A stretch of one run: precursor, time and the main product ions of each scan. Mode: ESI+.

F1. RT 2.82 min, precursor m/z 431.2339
strong (>30%): 319.109 375.172
medium (5-30%): 263.046
weak (<5%): 98.984 431.235

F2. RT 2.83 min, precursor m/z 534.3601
strong (>30%): 376.175 377.178 432.238 433.240 489.304
medium (5-30%): 375.172 431.230 488.301 534.363
weak (<5%): 132.842 141.123 263.040 319.093 321.114 399.991 455.107 486.201

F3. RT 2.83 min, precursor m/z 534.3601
strong (>30%): 488.328 489.293
medium (5-30%): 432.233 433.222 490.110
weak (<5%): 431.260 434.039 487.380

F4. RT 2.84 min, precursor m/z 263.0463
strong (>30%): 245.133
medium (5-30%): 135.025 139.075 153.124 163.135 192.007 193.214 198.963 203.064 205.130 217.222 221.154 227.150 246.141
weak (<5%): 137.041 152.031 154.089 161.177 189.196 219.105 226.252 231.130

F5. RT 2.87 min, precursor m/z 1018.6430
strong (>30%): 533.098 1000.589 1018.656
medium (5-30%): 292.143 327.121 403.281 486.513 531.282 569.426 679.445 706.501 721.246 750.635 760.629 770.505 772.790 902.855 937.308 955.675 973.668 1001.601 1009.198

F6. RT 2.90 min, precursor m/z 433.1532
strong (>30%): 377.100
medium (5-30%): 215.050 223.016 244.942 279.084 320.997 335.157 376.169
weak (<5%): 147.056 159.120 187.149 193.028 227.038 271.227 322.885 334.403 375.287 377.926 414.401 415.284 416.330 424.864

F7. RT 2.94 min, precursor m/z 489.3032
strong (>30%): 376.175 377.178
medium (5-30%): 319.110 320.112 321.115 375.174 433.241
weak (<5%): 109.907 113.963 123.836 154.189 155.010 176.061 225.777 261.954 264.052 392.819 401.000 405.445 455.038 465.079

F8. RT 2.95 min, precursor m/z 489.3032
strong (>30%): 432.262 433.200
medium (5-30%): 376.143 377.151
weak (<5%): 375.212 431.260 433.913 471.269

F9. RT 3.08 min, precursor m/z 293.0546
strong (>30%): 197.024 215.066 261.034 275.054
medium (5-30%): 243.017

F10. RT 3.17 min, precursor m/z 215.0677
strong (>30%): 119.006
medium (5-30%): 71.046 83.065 97.006 101.018 164.958 172.079 197.033
weak (<5%): 137.141 183.015 184.961 198.080

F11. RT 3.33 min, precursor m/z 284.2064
strong (>30%): 202.921 239.127
medium (5-30%): 120.943 152.015 266.179
weak (<5%): 104.968 133.083 134.098 177.088 186.948 202.051 209.139 225.050 239.948 242.221 249.136 252.161 267.176

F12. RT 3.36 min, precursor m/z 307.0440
strong (>30%): 175.001 307.044
medium (5-30%): 144.927 160.901 174.038 264.084
weak (<5%): 104.992 133.062 164.920 176.875 207.042 209.041

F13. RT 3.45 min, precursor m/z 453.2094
strong (>30%): 275.078 277.001 278.109 280.941 355.040 370.832 391.657 408.825 409.841 411.212 420.840 434.982 435.937
medium (5-30%): 136.972 267.211 273.013 350.239 355.884 359.010 393.013 408.009 411.901

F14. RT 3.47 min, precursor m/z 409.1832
strong (>30%): 348.879 391.235
medium (5-30%): 137.181 256.966 277.192 311.172 311.905 326.898 332.172 336.969 346.088 347.163 351.082 363.146 366.242 367.060 376.961 377.831 388.900 392.156 392.843 395.848

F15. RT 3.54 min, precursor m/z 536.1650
strong (>30%): 149.045 281.051 299.062 415.036
medium (5-30%): 167.055 221.084 223.063 239.095 326.965 341.018 344.976 359.028
weak (<5%): 147.066 225.043 283.029 297.082 355.069 503.109

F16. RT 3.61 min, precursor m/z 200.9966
strong (>30%): 142.003 157.027 159.970
medium (5-30%): 100.957 115.980 118.967 125.972 133.991 136.954 139.988 140.996 159.006 160.014 170.010 173.993 175.037 177.980 185.033
weak (<5%): 101.060 111.044 114.055 129.055

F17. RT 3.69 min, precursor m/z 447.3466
strong (>30%): 141.060 289.117 431.062
medium (5-30%): 99.094 307.193 429.259 430.203
weak (<5%): 139.094 148.954 167.184 223.150 287.863 325.187 343.083 402.002 415.206 419.464 431.802

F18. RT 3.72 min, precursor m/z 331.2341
strong (>30%): 185.099
medium (5-30%): 187.106 199.095 256.165 274.135
weak (<5%): 252.942 254.915 287.161 288.150 299.135

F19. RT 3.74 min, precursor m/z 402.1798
strong (>30%): 385.252
medium (5-30%): 339.239 357.275 358.312 367.299 370.291 384.467
weak (<5%): 219.170 239.223 263.094 285.166 307.227 315.385 321.240 326.348 353.394 354.286 356.319 365.332 366.348 386.109 394.280

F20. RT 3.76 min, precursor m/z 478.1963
strong (>30%): 461.154
medium (5-30%): 370.091 371.198 433.183 460.318
weak (<5%): 223.063 284.270 295.135 297.075 369.167 405.142 415.183 445.063 446.236 461.889 469.120 469.805

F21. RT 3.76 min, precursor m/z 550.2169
strong (>30%): 149.045 221.084 225.042 239.094
medium (5-30%): 167.055 207.031 281.051 295.103 299.061 355.069 369.122
weak (<5%): 113.962 133.086 147.063 178.162 209.012 258.999 285.006 313.114 355.138 377.403 533.650

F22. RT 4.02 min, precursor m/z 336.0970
strong (>30%): 204.124 213.052 259.013 291.039
medium (5-30%): 136.061 195.041
weak (<5%): 113.000 148.062 193.175 200.148 209.991 222.124 273.029 300.205 318.213 327.270

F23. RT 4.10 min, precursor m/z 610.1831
strong (>30%): 355.069 356.070
medium (5-30%): 149.045 221.084 222.085 239.094 240.095 266.998 281.051 282.051 285.009 286.010 299.061 300.061 400.984 401.984 416.036 419.998 426.329
weak (<5%): 167.054 345.976 415.038

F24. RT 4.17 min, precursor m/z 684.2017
strong (>30%): 149.045 221.084 225.042 341.017 355.069 359.028 429.088
medium (5-30%): 167.055 223.063 239.094 281.051 285.009 299.062 400.983 418.991
weak (<5%): 97.984 147.064 266.997 437.792 460.744 474.997 661.453

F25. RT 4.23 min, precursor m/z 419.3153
strong (>30%): 127.061 275.077 401.254
medium (5-30%): 148.931 293.247 320.247 338.232 356.405 359.083 361.229 373.168 374.259 387.281 402.344
weak (<5%): 155.017 167.126 261.082 321.185 335.288 357.345 377.405 388.065

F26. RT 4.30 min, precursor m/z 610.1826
strong (>30%): 355.069
medium (5-30%): 149.045 221.084 239.095 266.999 281.051 285.010 299.062 400.985 415.036 418.995 425.326
weak (<5%): 167.055 225.042 268.979 326.966 344.976 489.054

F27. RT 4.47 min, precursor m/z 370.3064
strong (>30%): 325.198 328.846
medium (5-30%): 195.040 207.117 281.011 282.013 283.056 293.156 307.174 317.274 335.258 352.205 353.188
weak (<5%): 148.116 169.024 295.004 310.228 310.921 312.242 338.284 354.238 355.054

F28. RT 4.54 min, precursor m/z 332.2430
strong (>30%): 287.962 315.222
medium (5-30%): 145.031 145.941 171.014 199.166 255.053 256.084 269.193 270.140 273.198 274.178 275.176 276.025 291.113 297.137 297.928 299.127 301.192 316.164
weak (<5%): 187.157 231.144

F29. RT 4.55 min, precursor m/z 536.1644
strong (>30%): 149.045 281.051 299.062 415.036
medium (5-30%): 167.055 221.084 223.063 239.094 326.965 341.017 344.976 359.028
weak (<5%): 147.066 225.042 283.030 297.083 355.070 503.106

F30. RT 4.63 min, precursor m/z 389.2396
strong (>30%): 288.191 389.239
medium (5-30%): 116.070 199.144 243.133
weak (<5%): 98.097 130.086 142.087 149.024 180.801 185.128 185.810 192.900 245.150 268.164 273.067 288.992 300.191 314.207 357.210 378.844 378.890

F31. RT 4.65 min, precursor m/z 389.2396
strong (>30%): 288.219 344.129
medium (5-30%): 116.120 185.144 199.176 243.214 272.984 314.289 326.320 357.231 371.242 372.247
weak (<5%): 130.057 166.992 224.027 229.242 279.098 313.308 318.288 331.196 348.145 361.265

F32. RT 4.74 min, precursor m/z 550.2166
strong (>30%): 149.045 221.084 225.043 239.094
medium (5-30%): 167.055 281.051 295.103 299.062 355.071 369.121
weak (<5%): 207.035 209.011 283.012 285.014 359.027 393.807

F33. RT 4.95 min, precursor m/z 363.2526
strong (>30%): 99.082 247.149
medium (5-30%): 149.102 265.055 318.192 331.023 345.286 346.188
weak (<5%): 123.011 167.111 211.210 233.104 300.219 304.117 305.113 306.198 317.288 319.655 321.286 321.990 335.304 347.128

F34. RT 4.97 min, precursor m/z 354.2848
strong (>30%): 103.064 175.032 337.207
medium (5-30%): 266.977 309.129 322.235 336.237
weak (<5%): 175.850 178.102 183.142 276.126 291.080 292.363 294.040 295.169 296.139 297.252 310.170 312.215 318.001 319.218 326.206

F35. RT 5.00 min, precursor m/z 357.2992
strong (>30%): 115.067 245.103
medium (5-30%): 85.035 113.076 133.018 137.064 145.054 155.003 227.135 281.309 299.157 312.145 315.827 325.100 339.116 340.177
weak (<5%): 179.035 209.058 217.002 322.329 323.322 329.247

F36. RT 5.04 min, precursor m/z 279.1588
strong (>30%): 204.973 261.122
medium (5-30%): 148.992 167.142
weak (<5%): 135.090 139.068 141.087 147.171 151.127 169.186 209.118 215.092 220.060 221.156 223.168 233.202 235.173 237.983 243.197 248.120 251.261 262.022

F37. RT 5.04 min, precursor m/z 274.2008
strong (>30%): 203.032
medium (5-30%): 196.112 201.016 201.046 214.084 231.063
weak (<5%): 98.975 116.968 168.175 173.128 252.121

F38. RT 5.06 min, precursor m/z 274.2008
strong (>30%): 203.017 229.183 257.230
medium (5-30%): 145.083 203.829 211.204 215.196 229.974 233.158
weak (<5%): 125.165 149.957 159.184 186.122 196.946 214.147 231.137 238.190 239.004 243.004 247.244 254.133 258.086

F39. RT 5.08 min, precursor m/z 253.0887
strong (>30%): 235.204
medium (5-30%): 141.033 151.114 175.104 176.988 179.091 193.081 195.060 197.232 207.232 211.137 217.180
weak (<5%): 97.064 123.074 127.130 133.104 163.100 173.019 183.126 210.068 221.185 225.217

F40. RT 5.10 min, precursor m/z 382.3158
strong (>30%): 103.111 175.021 337.071 364.227
medium (5-30%): 161.080 266.221 294.188 305.299 309.173 319.335 322.385 324.314 338.145 350.357 365.288
weak (<5%): 158.112 178.977 194.224 250.296 251.207 307.332 339.267

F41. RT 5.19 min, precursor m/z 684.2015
strong (>30%): 149.045 221.084 225.042 341.018 355.069 359.028 429.088
medium (5-30%): 223.062 239.094 281.051 285.010 299.061 400.984 418.995 475.007
weak (<5%): 167.056 256.922 266.999 295.105 466.685 589.010 605.577

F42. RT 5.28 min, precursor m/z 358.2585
strong (>30%): 155.194 300.187 314.269 341.180
medium (5-30%): 85.069 138.060 145.059 156.194 161.169 180.068 225.168 247.196 271.251 282.224 296.187 299.004 301.222 313.214 317.939 323.121 327.288 342.121

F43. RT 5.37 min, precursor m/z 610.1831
strong (>30%): 221.084 285.009 355.069
medium (5-30%): 149.045 239.095 266.999 281.051 299.061 344.976 400.984 415.036 418.995 425.326
weak (<5%): 147.065 167.055 184.073 223.063 225.042 268.979 326.965 373.083 489.050

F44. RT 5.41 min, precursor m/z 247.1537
strong (>30%): 157.027 201.016 203.032
medium (5-30%): 140.995 143.011 159.006 159.042 161.022 169.027 171.017 171.042
weak (<5%): 91.054 109.101 124.087 142.003 185.021 185.031 187.039 204.016 204.035 204.101 206.079

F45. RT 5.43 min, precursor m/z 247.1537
strong (>30%): 202.986 229.178
medium (5-30%): 113.105 124.058 131.051 163.190 169.097 177.147 189.092 204.009 205.164 230.140
weak (<5%): 125.107 151.147 153.983 155.105 173.090 183.136 187.110 201.062 206.243 219.213

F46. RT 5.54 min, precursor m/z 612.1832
strong (>30%): 221.084 285.009 355.070 356.070 357.067
medium (5-30%): 149.045 151.041 222.084 223.081 239.093 281.051 282.052 283.046 286.010 287.006 299.061 300.062 301.058 402.982 417.035 420.995
weak (<5%): 401.986

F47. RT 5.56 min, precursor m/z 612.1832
strong (>30%): 355.044 356.054 357.013
medium (5-30%): 280.977 373.010 427.447 579.155 594.323 595.180
weak (<5%): 220.999 223.005 266.995 282.042 283.048 371.037 372.119 417.151 482.203 490.960 549.385 552.003 580.297

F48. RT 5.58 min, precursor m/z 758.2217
strong (>30%): 149.045 184.073 221.084 225.042 281.051 299.062 341.018 355.070 359.028 415.036
medium (5-30%): 167.055 199.993 239.095 285.009 326.961 342.996 344.976 429.090 475.002 554.888 588.336 631.112

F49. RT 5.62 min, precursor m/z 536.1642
strong (>30%): 149.045 281.051 299.061 415.036
medium (5-30%): 167.055 221.084 223.063 239.094 326.966 341.017 344.976 359.028
weak (<5%): 147.065 225.043 283.029 297.081 355.071 503.111

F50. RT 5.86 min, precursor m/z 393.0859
strong (>30%): 336.998
medium (5-30%): 154.986 239.248 281.289 375.209 393.082
weak (<5%): 149.021 151.054 155.985 167.193 261.791 262.888 280.244 306.975 329.309 330.218 337.998 348.167 349.142 361.286 374.200 376.122

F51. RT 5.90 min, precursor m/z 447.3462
strong (>30%): 141.056 289.090 307.114 431.093
medium (5-30%): 85.112 99.047 148.944 384.251 387.121 402.306 429.276 430.370
weak (<5%): 167.018 202.165 343.011 366.302 371.242 393.184 403.280 411.343 415.163 432.167

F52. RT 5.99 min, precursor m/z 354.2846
strong (>30%): 103.030 175.028 337.198
medium (5-30%): 309.139 336.281
weak (<5%): 255.163 267.020 291.184 296.197 301.210 319.316

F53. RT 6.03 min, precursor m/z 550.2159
strong (>30%): 149.045 184.073 221.084 225.042 239.094 281.051 299.061
medium (5-30%): 104.107 167.055 295.103 355.070 369.122
weak (<5%): 97.065 113.061 131.071 147.066 207.030 209.009 227.020 370.184 510.031 510.676

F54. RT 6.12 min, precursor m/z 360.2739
strong (>30%): 84.963 145.063 284.180 302.222
medium (5-30%): 103.137 145.975 164.188 181.136 182.187 200.155 283.178 287.148 298.020 301.110 303.142 305.236 315.359 316.315 319.925 329.149 343.340 344.228

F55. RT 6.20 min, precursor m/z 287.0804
strong (>30%): 177.036
medium (5-30%): 226.984 240.988 245.114 269.226 270.274
weak (<5%): 81.083 151.101 175.148 178.169 187.103 203.156 205.039 209.060 215.082 225.014 231.182 241.990 243.875 245.831 251.189 255.207

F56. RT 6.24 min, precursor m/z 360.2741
strong (>30%): 85.025 145.011 283.191 301.183
medium (5-30%): 163.086 181.126 199.218 297.244 315.201 342.241 343.239
weak (<5%): 103.009 121.139 157.073 204.123 238.902 241.148 255.266 283.882 299.955 301.988 318.355

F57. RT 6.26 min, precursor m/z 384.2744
strong (>30%): 103.078 163.073 187.181 325.280 337.246 339.319 366.435
medium (5-30%): 85.107 121.140 145.085 156.996 163.916 175.123 181.203 205.264 213.065 223.192 307.208 321.264 326.124 352.319 367.327

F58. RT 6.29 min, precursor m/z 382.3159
strong (>30%): 103.075
medium (5-30%): 121.113 159.909 215.005 296.118 322.706 330.250 382.320
weak (<5%): 233.786

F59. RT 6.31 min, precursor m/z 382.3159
strong (>30%): 103.067 175.029 337.170 364.285
medium (5-30%): 319.219 323.290 346.188 347.343 365.258
weak (<5%): 199.189 207.116 213.043 283.060 284.248 292.184 301.351 312.228 322.216 326.319 338.248 339.698 350.215

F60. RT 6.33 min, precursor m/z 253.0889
strong (>30%): 235.124
medium (5-30%): 140.983 193.081 194.979 197.045 207.182 211.087 217.178 225.088 235.999
weak (<5%): 109.127 121.105 125.051 127.089 147.128 151.133 154.970 175.112 176.965 179.131 210.111 211.981

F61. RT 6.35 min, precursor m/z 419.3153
strong (>30%): 127.101 275.014 293.124
medium (5-30%): 148.990 275.982 359.153 361.145 373.437 374.177 383.194 401.242 402.239
weak (<5%): 169.005 227.267 233.050 337.349 341.276 356.127 375.124 377.819 387.201 410.946

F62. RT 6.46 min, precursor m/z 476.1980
strong (>30%): 459.203
medium (5-30%): 221.047 295.243 369.139 413.260 431.137 443.108 458.311
weak (<5%): 197.060 239.188 281.308 346.356 355.240 395.350 416.279 418.428

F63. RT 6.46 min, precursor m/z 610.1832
strong (>30%): 149.045 221.084 281.051 285.009 299.062 355.069
medium (5-30%): 167.055 225.042 239.094 266.998 344.976 400.984 415.037 418.996 425.323
weak (<5%): 147.065 159.065 223.063 268.977 326.964 339.038 359.032

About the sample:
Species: Mus musculus
Instrument: LTQ Orbitrap Velos Pro
Study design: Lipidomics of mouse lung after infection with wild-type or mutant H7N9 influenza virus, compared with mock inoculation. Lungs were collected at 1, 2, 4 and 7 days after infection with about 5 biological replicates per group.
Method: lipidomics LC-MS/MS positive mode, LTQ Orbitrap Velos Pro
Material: lung
Time: 7 days
Treatment: mock inoculation (PBS)
Study: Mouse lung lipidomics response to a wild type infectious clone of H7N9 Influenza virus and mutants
